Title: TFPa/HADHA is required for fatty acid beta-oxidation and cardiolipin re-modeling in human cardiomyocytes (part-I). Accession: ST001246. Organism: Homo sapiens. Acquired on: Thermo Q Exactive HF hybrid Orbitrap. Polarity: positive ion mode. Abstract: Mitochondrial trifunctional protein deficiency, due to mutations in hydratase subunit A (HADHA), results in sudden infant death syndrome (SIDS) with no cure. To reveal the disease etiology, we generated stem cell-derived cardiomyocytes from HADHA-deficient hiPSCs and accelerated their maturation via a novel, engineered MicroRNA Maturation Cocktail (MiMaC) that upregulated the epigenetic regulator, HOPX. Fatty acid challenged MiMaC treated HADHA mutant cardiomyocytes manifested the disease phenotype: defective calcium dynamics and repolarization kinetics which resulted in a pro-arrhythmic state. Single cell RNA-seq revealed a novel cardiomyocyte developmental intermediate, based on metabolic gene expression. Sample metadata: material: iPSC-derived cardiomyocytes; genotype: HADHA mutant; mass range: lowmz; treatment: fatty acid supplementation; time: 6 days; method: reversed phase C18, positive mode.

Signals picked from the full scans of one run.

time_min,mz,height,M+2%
3.62,236.1675,1.2e6,-
3.62,140.0682,6.9e5,-
3.62,129.1022,5.8e5,-
3.62,371.2402,5.6e5,-
3.62,381.2977,4.3e5,12
3.62,455.4092,3.5e5,-
3.62,350.2542,2.8e5,-
3.62,463.3782,2.7e5,-
3.62,164.9205,2.5e5,-
3.62,706.4777,2.5e5,-
3.62,485.3595,2.1e5,-
3.62,210.1099,2.0e5,-
3.63,382.3792,5.4e5,-
3.63,230.1401,3.6e5,-
3.63,198.1766,2.5e5,-
3.63,206.8938,2.0e5,-
3.63,279.1409,1.8e5,-
3.63,121.0284,1.8e5,-
3.64,214.0799,9.3e5,-
3.64,476.3288,6.3e5,-
3.64,546.4067,3.9e5,-
3.64,160.0227,3.5e5,-
3.64,459.3022,3.1e5,-
3.64,259.1472,2.9e5,-
3.64,675.6760,2.5e5,-
3.64,279.1450,1.6e5,-
3.65,383.3995,6.7e5,-
3.65,214.0739,3.7e5,-
3.65,504.3599,2.1e5,-
3.65,660.4966,1.8e5,-
3.66,518.4762,3.7e5,-
3.67,730.2462,2.3e5,-
3.68,548.4674,1.8e6,9
3.68,506.4203,1.7e6,7
3.68,562.4828,8.2e5,-
3.68,483.3442,8.1e5,-
3.68,166.0975,3.9e5,-
3.68,731.2457,1.8e5,-
3.68,729.2239,1.7e5,-
3.69,533.5038,9.6e5,13
3.69,164.9299,2.6e5,-
3.69,196.1798,1.9e5,-
3.69,279.1769,1.9e5,-
3.70,472.1125,3.5e5,-
3.70,471.1051,3.3e5,-
3.70,429.2401,2.9e5,-
3.70,474.1095,2.4e5,-
3.70,473.1015,1.8e5,-
3.71,517.4726,9.8e5,-
3.71,520.4909,2.2e5,-
3.71,288.9217,1.7e5,-
3.73,579.2925,2.0e5,-
3.73,419.3153,1.6e6,7
3.73,464.3730,9.6e5,-
3.73,442.3007,3.5e5,-
3.73,691.4177,2.1e5,-
3.74,463.3780,4.6e5,-
3.75,901.3448,1.4e6,23
3.75,918.3713,1.2e6,26
3.75,923.3269,1.1e6,18
3.75,946.4028,8.3e5,28
3.75,988.4501,7.0e5,24
3.75,135.0837,3.9e5,-
3.75,124.0870,3.6e5,-
3.75,1002.4652,3.0e5,-
3.76,138.0913,1.8e5,-
3.76,945.3823,1.7e5,-
3.77,612.4046,1.7e5,-
3.78,710.5344,2.1e5,-
3.79,575.4894,5.6e5,-
3.79,130.1612,3.3e5,-
3.79,645.5676,2.1e5,-
3.80,441.2973,1.1e6,-
3.80,187.0575,3.8e5,-
3.81,553.4072,1.7e5,-
3.82,546.5077,2.6e5,-
3.83,233.1121,3.8e5,-
3.83,496.3994,2.7e5,-
3.84,817.4989,3.5e5,-
3.84,582.3939,3.4e5,-
3.84,719.5699,3.1e5,-
3.84,361.2734,2.0e5,-
3.85,135.0837,4.1e5,-
3.86,531.4885,1.2e6,-
3.86,533.5044,3.5e5,-
3.86,211.1934,3.2e5,-
3.86,225.2092,2.7e5,-
3.86,198.1767,2.4e5,-
3.87,838.5586,2.1e5,-
3.88,242.1205,2.6e5,-
3.88,367.2673,5.8e5,-
3.88,480.4053,5.3e5,-
3.88,550.4829,3.1e5,-
3.88,463.3781,2.7e5,-
3.88,740.2213,1.8e5,-
3.89,131.1623,1.6e6,-
3.89,642.2104,7.8e5,-
3.89,337.2737,6.7e5,-
3.89,643.2109,5.3e5,-
3.89,788.5443,5.0e5,-
3.89,447.3830,4.9e5,-
3.89,132.1382,4.8e5,-
3.89,776.5798,4.7e5,23
3.89,644.2091,3.7e5,-
3.89,812.5438,3.4e5,-
3.89,793.4986,3.2e5,-
3.89,815.4818,2.5e5,-
3.89,771.5171,1.6e5,-
3.91,187.0615,6.0e5,-
3.91,214.9538,2.0e5,-
3.91,213.2305,2.0e5,-
3.92,559.5196,2.5e5,-
3.94,636.4963,1.8e6,9
3.94,520.4360,2.4e5,-
3.94,517.4726,2.0e5,-
3.94,658.4787,1.8e5,-
3.95,323.1965,2.7e5,-
3.95,303.1468,1.7e5,-
3.95,130.1626,2.2e5,-
3.96,455.3131,3.1e5,-
3.96,196.1589,1.7e5,-
3.97,496.3996,7.3e5,-
3.97,433.3310,4.9e5,-
3.97,524.4308,4.4e5,-
3.97,752.5221,3.3e5,-
3.97,453.4778,2.3e5,-
3.97,501.3545,2.2e5,-
3.97,566.4784,1.7e5,-
3.98,480.4049,1.3e6,-
3.98,463.3780,1.1e6,-
3.98,550.4829,7.8e5,-
3.98,508.4361,7.3e5,-
3.98,485.3599,4.8e5,-
3.98,317.1148,3.7e5,-
3.98,564.4986,2.8e5,-
3.98,218.9197,2.0e5,-
3.98,552.1960,1.9e5,-
3.98,214.1017,8.5e5,-
3.98,236.0730,7.4e5,-
3.98,213.2297,2.0e5,-
3.98,214.9546,1.8e5,-
4.01,545.5041,1.1e6,-
4.02,135.0837,4.1e5,-
4.02,662.5120,4.1e5,-
4.02,592.4334,2.6e5,-
4.02,437.4099,2.0e5,-
4.02,533.5039,1.6e5,-
4.03,338.2325,2.2e5,-
4.05,447.3829,3.5e5,-
4.05,505.4225,2.1e5,-
4.05,838.5591,8.0e5,-
4.05,712.5279,6.5e5,-
4.05,1153.7202,6.5e5,29
4.05,843.5143,5.0e5,14
4.05,697.5257,4.2e5,-
4.05,778.5381,4.2e5,20
4.05,547.5200,3.9e5,-
4.05,1175.7021,3.6e5,27
4.05,385.2736,3.2e5,-
4.05,464.3730,3.1e5,-
4.05,865.4962,2.5e5,-
4.05,814.5585,1.9e5,-
4.05,483.4407,1.9e5,-
4.05,1197.6830,1.7e5,-
4.06,594.4489,2.3e5,-
4.06,821.5326,2.2e5,-
4.07,142.0039,2.1e5,-
4.08,279.1409,1.7e5,-
4.08,702.5072,5.0e5,-
4.08,429.3727,1.9e5,-
4.09,531.4884,3.1e5,-
4.09,804.2608,2.0e5,67
4.10,803.2436,2.6e5,-
4.10,196.1802,1.8e5,-
4.11,485.3601,4.4e5,-
4.11,614.4097,1.7e5,-
4.11,300.1444,5.4e5,-
4.11,188.0547,3.6e5,-
4.11,214.9527,1.6e5,-
4.13,380.2793,1.2e6,-
4.13,352.2481,4.7e5,-
4.13,258.0974,2.4e5,-
4.13,791.4808,2.4e5,-
4.13,363.2895,1.7e5,-
4.14,522.4648,2.1e5,-
4.14,804.5537,7.5e5,19
4.14,435.3598,3.6e5,-
4.14,769.4984,3.3e5,-
4.14,311.2580,2.5e5,-
4.15,819.5145,7.7e5,-
4.15,723.5414,6.6e5,-
4.15,561.5355,5.2e5,-
4.15,764.5439,4.5e5,-
4.15,841.4969,3.1e5,-
4.15,747.5168,2.8e5,-
4.15,700.4893,1.9e5,-
4.16,214.0740,4.6e5,-
4.16,538.3680,3.8e5,-
4.16,340.3571,2.4e5,-
4.16,508.4356,1.9e5,-
